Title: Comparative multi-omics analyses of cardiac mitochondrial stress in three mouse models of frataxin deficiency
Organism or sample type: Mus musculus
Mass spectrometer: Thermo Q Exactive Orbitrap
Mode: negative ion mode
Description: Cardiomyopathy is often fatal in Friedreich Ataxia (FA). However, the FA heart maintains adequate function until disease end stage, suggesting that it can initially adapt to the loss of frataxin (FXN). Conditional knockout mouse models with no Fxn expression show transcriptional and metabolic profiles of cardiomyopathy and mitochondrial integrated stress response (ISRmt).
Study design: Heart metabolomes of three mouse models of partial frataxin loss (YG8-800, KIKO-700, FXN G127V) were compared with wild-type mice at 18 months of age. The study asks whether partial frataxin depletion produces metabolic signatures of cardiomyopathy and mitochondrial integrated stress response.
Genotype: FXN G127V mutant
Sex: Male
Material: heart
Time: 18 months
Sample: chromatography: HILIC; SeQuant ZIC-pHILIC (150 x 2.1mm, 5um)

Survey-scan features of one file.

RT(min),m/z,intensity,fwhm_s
12.54,139.003,4.1e4,10
12.54,760.928,3.3e4,9
12.54,172.061,2.5e4,89
12.56,112.040,1.1e5,430
12.56,640.970,9.9e4,10
12.56,424.965,8.2e4,11
12.56,298.069,6.9e4,11
12.56,236.957,5.9e4,14
12.56,738.946,5.7e4,10
12.56,858.904,2.9e4,9
12.56,245.006,2.9e4,18
12.56,145.087,2.6e4,326
12.56,96.959,2.3e4,11
12.58,203.104,9.1e4,15
12.58,114.936,7.8e4,171
12.58,236.978,6.4e4,15
12.58,366.960,5.2e4,26
12.58,154.975,4.8e4,14
12.58,189.051,4.7e4,14
12.58,444.032,4.5e4,38
12.58,237.988,3.9e4,11
12.58,169.062,3.9e4,123
12.58,523.998,2.8e4,10
12.58,273.038,2.8e4,9
12.58,140.976,2.7e4,18
12.58,116.712,2.6e4,11
12.58,116.043,2.6e4,10
12.58,353.052,2.4e4,10
12.60,448.911,3.1e4,6
12.60,150.042,2.8e4,46
12.60,836.923,2.3e4,5
12.62,134.943,9.6e4,16
12.62,322.044,5.3e4,15
12.62,420.021,4.1e4,9
12.62,80.963,2.7e4,5
12.62,190.966,2.4e4,93
12.65,115.076,5.1e4,364
12.65,114.030,2.6e4,33
12.65,117.194,2.6e4,6
12.65,121.041,2.6e4,267
12.65,190.051,2.2e4,113
12.65,197.057,1.1e4,9
12.67,96.944,7.3e4,13
12.67,150.019,6.7e4,414
12.67,398.886,6.3e4,13
12.67,782.806,4.6e4,11
12.67,117.029,4.5e4,14
12.67,534.803,4.1e4,21
12.67,392.904,3.7e4,13
12.67,338.988,3.0e4,19
12.67,880.783,2.9e4,9
12.67,96.976,2.5e4,9
12.67,171.030,1.9e4,295
12.67,73.233,1.8e4,9
12.67,187.001,1.7e4,8
12.69,156.991,1.1e5,26
12.69,194.954,1.0e5,14
12.69,684.830,7.9e4,13
12.69,127.004,6.7e4,394
12.69,496.863,3.7e4,17
12.69,791.319,3.1e4,10
12.69,902.765,2.7e4,8
12.69,185.118,2.3e4,344
12.69,414.886,2.2e4,29
12.69,72.009,1.9e4,30
12.71,117.056,6.4e4,302
12.71,261.038,5.9e4,14
12.71,804.789,4.2e4,13
12.71,178.051,4.1e4,418
12.71,117.038,4.1e4,120
12.71,436.827,2.5e4,13
12.71,159.965,2.4e4,30
12.71,117.075,2.0e4,183
12.71,162.077,2.0e4,14
12.71,129.970,2.0e4,15
12.71,154.993,1.9e4,6
12.73,706.812,5.8e4,17
12.73,632.781,2.9e4,17
12.73,127.999,2.1e4,12
12.75,184.986,3.1e4,25
12.75,121.004,1.7e4,55
12.75,180.041,1.6e4,20
12.77,608.836,9.9e4,21
12.77,454.976,5.1e4,19
12.77,526.823,3.2e4,18
12.77,128.030,2.6e4,14
12.77,432.856,2.2e4,13
12.77,428.846,2.1e4,29
12.77,109.000,1.7e4,246
12.77,130.060,1.5e4,19
12.77,172.025,1.5e4,28
12.79,630.818,7.2e4,29
12.79,137.940,6.9e4,23
12.79,728.794,4.9e4,10
12.79,414.858,4.2e4,29
12.79,96.960,3.8e4,26
12.79,624.800,3.8e4,21
12.79,96.945,3.7e4,15
12.79,289.115,3.6e4,13
12.79,574.935,2.7e4,14
12.79,359.015,2.7e4,15
12.79,198.959,2.6e4,38
12.79,826.770,2.5e4,13
12.79,146.013,2.3e4,148
12.79,330.879,2.0e4,31
12.79,668.814,2.0e4,7
12.79,316.909,1.6e4,24
12.79,112.012,1.6e4,9
12.79,196.025,1.5e4,13
12.79,83.014,1.4e4,33
12.82,129.092,3.0e4,135
12.82,476.958,2.8e4,13
12.82,96.987,2.7e4,122
12.82,160.025,2.2e4,20
12.82,125.900,1.8e4,22
12.82,144.045,1.7e4,34
12.82,177.046,1.5e4,17
12.82,135.056,1.4e4,25
12.84,178.884,3.8e4,24
12.84,119.976,2.0e4,14
12.84,164.994,1.9e4,19
12.84,119.030,1.9e4,288
12.84,253.093,1.7e4,17
12.86,116.983,4.2e4,24
12.86,149.989,2.0e4,13
12.86,204.030,1.9e4,287
12.86,304.991,1.9e4,21
12.86,169.098,1.8e4,286
12.86,122.976,1.8e4,23
12.86,191.046,1.5e4,47
12.86,89.002,1.4e4,26
12.86,143.054,1.4e4,17
12.86,619.825,1.2e4,12
12.88,744.760,1.4e4,17
12.88,89.046,1.4e4,28
12.90,197.895,7.8e4,22
12.90,194.900,3.8e4,18
12.90,150.001,3.7e4,30
12.90,128.040,2.6e4,258
12.90,198.893,2.4e4,22
12.90,139.023,2.1e4,169
12.90,750.776,1.6e4,21
12.90,109.008,1.6e4,11
12.90,119.038,1.4e4,16
12.90,112.056,1.2e4,24
12.93,170.997,3.7e4,22
12.93,629.134,3.7e4,13
12.93,177.034,1.8e4,16
12.93,89.045,1.4e4,24
12.93,114.030,1.4e4,7
12.93,185.045,1.3e4,20
12.93,161.010,1.1e4,9
12.95,434.864,1.2e5,30
12.95,289.033,1.1e5,13
12.95,532.842,1.0e5,30
12.95,198.918,1.0e5,40
12.95,387.010,5.9e4,13
12.95,292.916,4.3e4,13
12.95,276.937,3.0e4,29
12.95,250.003,2.3e4,13
12.95,646.784,2.2e4,19
12.95,296.895,1.8e4,29
12.95,404.053,1.8e4,29
12.95,128.072,1.4e4,20
12.97,330.870,2.9e4,22
12.97,177.048,2.1e4,19
12.97,204.999,1.9e4,22
12.97,221.984,1.9e4,33
12.97,119.039,1.8e4,22
12.97,314.896,1.8e4,46
12.97,197.045,1.5e4,28
12.97,241.217,1.4e4,25
12.99,137.987,5.6e4,26
12.99,314.019,3.1e4,12
12.99,308.057,2.3e4,72
12.99,240.018,2.3e4,12
12.99,314.880,1.8e4,5
12.99,523.057,1.7e4,12
12.99,352.890,1.4e4,12
13.01,236.902,2.4e4,15
13.01,274.872,1.8e4,7
13.04,652.801,3.2e4,25
13.04,89.021,3.1e4,28
13.04,238.910,1.8e4,16
13.06,456.847,2.8e4,22
13.06,434.851,2.4e4,30
13.06,136.991,1.5e4,21
13.06,144.981,1.3e4,8
13.06,241.059,1.2e4,11
13.06,752.743,1.2e4,11
13.08,425.080,7.6e4,13
13.08,554.824,3.6e4,28
13.08,534.819,2.1e4,15
13.08,114.030,2.1e4,34
13.08,454.838,1.9e4,21
13.08,181.947,1.8e4,20
13.08,450.828,1.7e4,16
13.08,131.054,1.6e4,271
13.08,119.031,1.5e4,16
13.10,548.806,1.8e4,21
